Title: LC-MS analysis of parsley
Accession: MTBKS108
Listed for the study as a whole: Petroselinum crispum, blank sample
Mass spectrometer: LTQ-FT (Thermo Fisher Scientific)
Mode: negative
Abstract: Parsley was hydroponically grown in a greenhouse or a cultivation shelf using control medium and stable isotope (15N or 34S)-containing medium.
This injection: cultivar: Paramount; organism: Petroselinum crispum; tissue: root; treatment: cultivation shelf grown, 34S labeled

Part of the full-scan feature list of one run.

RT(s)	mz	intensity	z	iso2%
796	545.220	2.4e4	-	-
796	520.216	2.2e4	2	-
796	768.242	2.2e4	-	-
796	502.527	2.2e4	-	-
796	533.136	2.0e4	-	-
796	368.511	1.9e4	-	-
796	840.151	1.9e4	-	-
796	564.724	1.8e4	-	-
796	563.147	1.8e4	-	-
796	449.382	1.5e4	-	-
796	842.118	1.3e4	-	-
796	483.184	1.2e4	-	-
798	673.226	3.8e4	-	-
798	1125.888	3.4e4	-	-
798	552.759	3.1e4	-	-
798	1105.499	2.5e4	-	-
798	559.453	1.9e4	-	-
798	325.156	1.9e4	-	-
798	757.224	1.7e4	-	-
798	771.242	1.6e4	-	-
798	394.831	1.5e4	-	-
798	1155.860	1.4e4	-	-
798	425.202	1.4e4	-	-
798	517.471	1.2e4	-	-
800	1233.404	7.1e4	1	-
800	209.066	6.8e4	-	-
800	1007.333	6.6e4	1	-
800	1151.369	6.0e4	-	-
800	227.077	4.5e4	-	-
800	1151.871	4.1e4	-	-
800	614.176	4.1e4	-	-
800	690.946	3.7e4	-	-
800	1348.942	2.7e4	-	-
800	345.478	1.9e4	-	-
800	491.126	1.7e4	-	-
800	720.205	1.4e4	-	-
800	520.845	1.2e4	-	-
802	191.056	6.4e4	-	-
802	1156.353	3.2e4	2	-
802	839.170	3.1e4	-	-
802	975.247	2.8e4	-	-
802	1215.391	2.4e4	-	-
802	419.141	2.4e4	-	-
802	1232.898	2.1e4	-	-
802	1250.396	1.8e4	-	-
802	895.260	1.7e4	-	-
802	1237.882	1.4e4	-	-
802	549.151	1.4e4	-	-
802	588.178	1.3e4	-	-
804	985.293	4.9e4	1	-
804	935.274	3.1e4	1	-
804	985.795	2.7e4	2	-
804	603.126	2.5e4	-	-
804	649.231	2.1e4	-	-
804	814.233	1.9e4	-	-
804	254.052	1.4e4	-	-
805	773.221	4.8e4	1	-
805	368.506	1.8e4	-	-
807	943.256	6.0e4	1	36
807	533.158	4.8e4	1	-
807	254.052	3.3e4	-	-
807	601.139	2.9e4	-	-
807	531.157	2.6e4	-	-
807	905.268	2.1e4	-	-
807	425.206	1.4e4	-	-
809	925.246	2.9e4	-	-
809	1105.311	2.8e4	-	-
809	106.636	1.9e4	-	-
809	181.072	1.8e4	-	-
809	880.307	1.6e4	-	-
809	779.187	1.4e4	-	-
811	763.192	5.0e4	-	-
811	373.135	4.7e4	-	-
811	281.051	2.1e4	-	-
811	533.189	1.5e4	1	-
811	1245.391	1.5e4	-	-
811	421.076	1.4e4	-	-
811	533.151	1.3e4	-	-
813	861.274	3.6e4	1	-
813	719.202	3.5e4	-	-
813	959.251	2.2e4	-	-
814	783.189	6.1e4	1	-
814	617.134	4.2e4	-	-
814	863.290	4.0e4	1	-
814	789.252	3.9e4	1	-
814	1123.321	3.9e4	1	-
814	179.056	3.9e4	-	-
814	733.207	2.3e4	1	-
814	653.215	2.2e4	-	-
814	827.268	1.6e4	-	-
814	1163.263	1.6e4	-	-
814	329.073	1.5e4	-	-
814	486.147	1.4e4	-	-
814	551.147	1.4e4	-	-
817	439.086	6.7e4	1	-
817	403.110	6.5e4	1	-
817	904.266	5.6e4	-	-
817	179.056	4.5e4	-	-
817	251.041	3.9e4	-	-
817	723.220	1.9e4	-	-
817	387.108	1.5e4	-	-
817	1171.412	1.3e4	-	-
819	829.295	6.0e4	1	11
819	269.052	5.2e4	-	-
819	470.152	3.3e4	-	-
819	736.136	2.0e4	-	-
819	286.042	1.7e4	-	-
819	488.162	1.7e4	-	-
821	471.076	5.1e4	-	-
821	812.268	3.1e4	1	-
821	612.190	2.4e4	-	-
821	833.279	2.3e4	-	-
821	313.041	1.5e4	-	-
823	519.157	4.1e4	-	-
823	205.035	2.8e4	-	-
823	545.220	2.5e4	-	-
823	439.077	1.5e4	-	-
823	383.083	1.4e4	-	-
823	1197.379	1.3e4	-	-
825	635.144	5.1e4	-	-
825	223.046	4.9e4	-	-
825	401.130	4.3e4	-	-
825	580.136	3.8e4	-	-
825	205.036	2.5e4	-	-
825	533.137	2.3e4	-	-
825	589.174	1.8e4	-	-
827	690.932	2.4e4	-	-
827	1142.338	1.9e4	-	-
828	551.171	6.9e4	-	-
828	223.045	4.1e4	-	-
828	209.066	3.9e4	-	-
828	727.215	3.0e4	-	-
828	371.083	2.9e4	-	-
828	603.125	2.9e4	-	-
828	552.754	2.3e4	-	-
828	563.183	1.9e4	-	-
828	789.636	1.8e4	-	-
828	815.268	1.6e4	-	-
831	607.173	7.5e4	-	-
831	961.289	7.3e4	1	-
831	1109.364	6.9e4	-	-
831	947.310	5.1e4	-	-
831	399.078	4.9e4	-	-
831	771.241	4.5e4	-	-
831	663.199	3.7e4	-	-
831	1004.219	2.4e4	-	-
831	564.120	2.4e4	-	-
831	799.237	2.0e4	-	-
832	769.225	7.2e4	1	-
832	497.115	6.8e4	-	-
832	867.273	6.6e4	-	-
832	513.109	6.5e4	-	-
832	1047.290	5.5e4	-	-
832	441.088	5.4e4	1	-
832	1014.166	5.2e4	-	-
832	175.024	4.8e4	-	-
832	471.135	4.7e4	-	-
832	765.193	4.6e4	-	-
832	175.025	4.3e4	-	-
832	1071.289	3.8e4	-	-
832	777.194	3.7e4	1	-
832	847.079	3.7e4	-	-
832	191.019	3.0e4	-	-
832	943.278	3.0e4	-	-
832	191.020	2.7e4	-	-
832	789.655	2.6e4	-	-
832	739.214	2.5e4	-	-
832	471.099	2.4e4	-	-
832	782.228	2.4e4	-	-
832	243.062	2.1e4	-	-
832	529.152	1.9e4	-	-
832	482.428	1.9e4	-	-
832	453.100	1.8e4	-	-
832	527.074	1.7e4	-	-
832	449.663	1.5e4	-	-
832	397.062	1.4e4	-	-
832	345.484	1.3e4	-	-
832	564.282	1.2e4	-	-
834	395.094	7.3e4	-	-
834	570.152	6.7e4	-	-
834	133.014	6.4e4	-	-
834	427.109	5.6e4	-	-
834	308.072	4.4e4	-	-
834	484.104	4.1e4	-	-
834	721.203	3.9e4	-	-
834	1027.299	3.7e4	-	-
834	614.183	3.7e4	-	-
834	455.104	3.5e4	-	-
834	1003.299	2.8e4	-	-
834	478.107	2.7e4	-	-
834	736.188	2.6e4	-	-
834	613.140	2.6e4	-	-
834	650.187	2.4e4	-	-
834	989.322	2.3e4	-	-
834	811.199	2.3e4	-	-
834	651.199	2.0e4	-	-
834	275.021	1.9e4	-	-
834	502.518	1.7e4	-	-
834	857.278	1.6e4	-	-
834	646.156	1.3e4	-	-
836	692.198	4.8e4	-	-
836	637.219	2.9e4	-	-
836	679.230	2.9e4	-	-
836	429.125	2.8e4	-	-
836	690.961	2.2e4	-	-
836	593.194	2.2e4	-	-
836	552.772	1.9e4	-	-
838	227.077	2.2e4	-	-
838	1067.354	1.8e4	1	-
841	319.078	6.1e4	-	-
841	495.110	1.9e4	-	-
841	555.097	1.3e4	-	-
843	304.992	3.2e4	-	-
843	661.194	3.2e4	1	-
845	549.167	3.3e4	1	-
845	647.108	1.7e4	1	-
845	530.172	1.6e4	-	-
847	681.061	1.4e4	1	-
852	341.109	3.2e4	-	-
854	717.113	2.1e4	1	-
854	465.100	1.5e4	-	-
856	707.189	4.1e4	1	9
856	587.146	3.7e4	1	-
858	787.119	7.7e4	1	-
858	445.003	6.6e4	1	-
858	337.041	4.4e4	-	-
858	379.052	4.3e4	1	-
858	374.997	3.3e4	1	-
858	1129.237	3.2e4	1	20
858	925.208	2.3e4	1	-
858	649.029	1.9e4	-	-
858	395.047	1.7e4	-	-
858	643.112	1.4e4	-	-
858	803.082	1.3e4	-	-
858	415.146	1.3e4	1	-
858	991.147	1.3e4	-	-
861	487.131	4.2e4	1	-
861	503.162	3.6e4	1	-
861	573.168	2.9e4	1	-
861	459.958	1.3e4	-	-
861	203.018	1.3e4	-	-
863	227.077	1.8e4	-	-
865	783.087	4.5e4	1	-
865	440.971	3.5e4	-	-
867	569.136	7.2e4	1	-
867	154.998	4.0e4	-	-
867	583.115	3.5e4	-	-
867	579.060	1.8e4	-	-
870	703.157	5.9e4	1	9
870	333.010	3.8e4	1	-
870	921.177	2.8e4	1	-
870	883.220	2.7e4	1	-
870	370.966	2.0e4	-	-
870	1121.174	1.8e4	1	-
870	651.891	1.8e4	-	-
870	674.892	1.5e4	-	-
870	302.999	1.3e4	-	-
870	639.082	1.3e4	-	-
872	154.998	4.7e4	-	-
872	652.899	3.4e4	1	-
872	375.020	2.4e4	-	-
872	452.903	2.2e4	-	-
872	199.991	1.9e4	-	-
874	515.125	2.7e4	-	-
874	614.171	1.5e4	-	-
878	154.999	3.8e4	-	-
878	628.966	2.4e4	-	-
880	428.971	6.4e4	1	-
880	771.086	6.2e4	1	-
882	620.998	4.3e4	1	-
882	783.188	2.3e4	1	-
884	614.187	1.4e4	-	-
884	1113.204	1.2e4	1	-
886	441.072	4.6e4	-	-
886	690.963	1.4e4	-	-
891	635.954	2.2e4	-	-
893	192.022	2.2e4	-	-
895	253.093	3.1e4	-	-
898	628.993	6.4e4	-	-
898	290.983	2.7e4	-	-
898	535.140	2.3e4	1	-
898	614.032	1.5e4	-	-
898	971.109	1.4e4	-	-
898	614.179	1.4e4	-	-
898	510.926	1.3e4	-	-
900	778.073	2.7e4	1	-
900	599.032	2.0e4	-	-
902	764.121	2.2e4	1	-
905	407.005	3.2e4	-	-
905	405.029	1.9e4	-	-
905	192.023	1.9e4	-	-
905	423.000	1.4e4	-	-
905	629.996	1.3e4	1	-
906	695.188	5.1e4	-	-
906	435.958	3.7e4	-	-
908	627.985	5.1e4	-	-
908	650.985	3.2e4	1	15
910	613.029	6.4e4	-	-
910	875.251	2.2e4	-	-
910	877.209	1.7e4	1	-
913	1105.235	1.7e4	-	-
913	597.043	1.4e4	-	-
915	422.006	2.4e4	1	-
915	696.191	1.6e4	1	-
925	253.093	6.5e4	1	-
929	227.077	1.5e4	-	-
934	191.020	3.7e4	-	-
941	362.997	2.1e4	-	-
948	227.077	1.4e4	-	-
953	637.183	1.4e4	-	-
975	227.077	1.3e4	-	-
980	304.992	1.8e4	1	-
985	454.976	1.3e4	-	-
1015	227.077	1.3e4	-	-
1028	227.077	1.2e4	-	-
1033	257.078	2.0e4	-	-
1035	445.120	1.7e4	-	-
1040	812.267	1.4e4	1	-
1045	471.155	3.1e4	-	-
1055	257.078	3.4e4	1	-
1065	517.141	2.3e4	1	-
1093	471.135	2.6e4	1	-
1121	341.109	2.0e4	-	-
1121	468.172	1.6e4	-	-
1176	549.167	5.4e4	1	3
1191	473.151	1.6e4	-	-
1194	339.130	3.4e4	1	-
1204	605.193	6.0e4	-	-
1204	337.078	5.9e4	-	-
1204	308.072	2.7e4	-	-
1204	519.157	1.4e4	-	-
1207	797.220	5.6e4	-	-
1207	529.105	4.6e4	-	-
1207	538.083	3.2e4	-	-
1207	695.188	2.3e4	1	-
1207	698.038	2.0e4	-	-
1207	665.177	1.5e4	-	-
1207	683.082	1.4e4	-	-
1209	631.136	2.3e4	-	-
1209	843.106	1.8e4	-	-
1209	519.215	1.7e4	-	-
1209	614.744	1.6e4	-	-
1209	612.651	1.5e4	-	-
1209	517.721	1.5e4	-	-
1209	964.836	1.5e4	-	-
1209	562.076	1.4e4	-	-
1209	1120.628	1.3e4	-	-
1209	1124.129	1.2e4	-	-
1211	627.985	7.4e4	1	9
1211	395.047	5.9e4	1	-
1211	319.078	2.4e4	-	-
1211	562.956	1.5e4	-	-
1211	750.211	1.4e4	-	-
1211	487.130	1.3e4	-	-
1211	516.977	1.3e4	-	-
1211	962.257	1.3e4	-	-
1211	747.096	1.3e4	-	-
1213	435.958	4.5e4	-	-
1213	613.029	2.0e4	1	-
1213	407.005	1.4e4	-	-
1215	421.002	5.9e4	1	6
1215	405.029	1.2e4	-	-
1218	533.136	5.1e4	1	5
1220	191.020	7.5e4	-	-
1229	191.020	2.7e4	-	-
1232	584.068	1.3e4	-	-
1239	619.136	1.6e4	1	-
1241	427.109	3.9e4	1	-
1241	471.136	1.4e4	1	-
1243	613.140	2.8e4	1	4
1245	469.097	1.8e4	-	-
1245	725.272	1.4e4	1	-
1245	551.182	1.3e4	1	-
1247	387.114	6.8e4	1	-
1249	544.225	4.5e4	1	4
1249	253.093	1.5e4	-	-
1251	473.151	3.4e4	1	-
1251	500.199	2.0e4	1	-
1251	402.125	1.7e4	-	-
1256	517.141	1.6e4	1	-
1258	725.235	5.8e4	1	-
1258	514.178	1.9e4	1	-
1258	375.106	1.4e4	-	-
1260	512.162	6.0e4	1	3
1260	429.125	2.4e4	-	-
1264	257.078	4.0e4	1	-
1264	583.115	2.0e4	1	-
1264	808.310	1.6e4	1	-
1264	552.134	1.3e4	1	-
1267	468.162	1.3e4	1	-
1269	198.988	3.0e4	1	-
1269	635.171	2.1e4	1	-
1272	198.988	3.6e4	1	-
1272	592.037	1.9e4	1	-
1272	546.130	1.6e4	1	-
1272	398.984	1.4e4	-	-
1272	437.107	1.2e4	-	-
1274	577.082	1.6e4	1	-
1281	541.105	3.6e4	-	-
1290	469.096	1.6e4	-	-
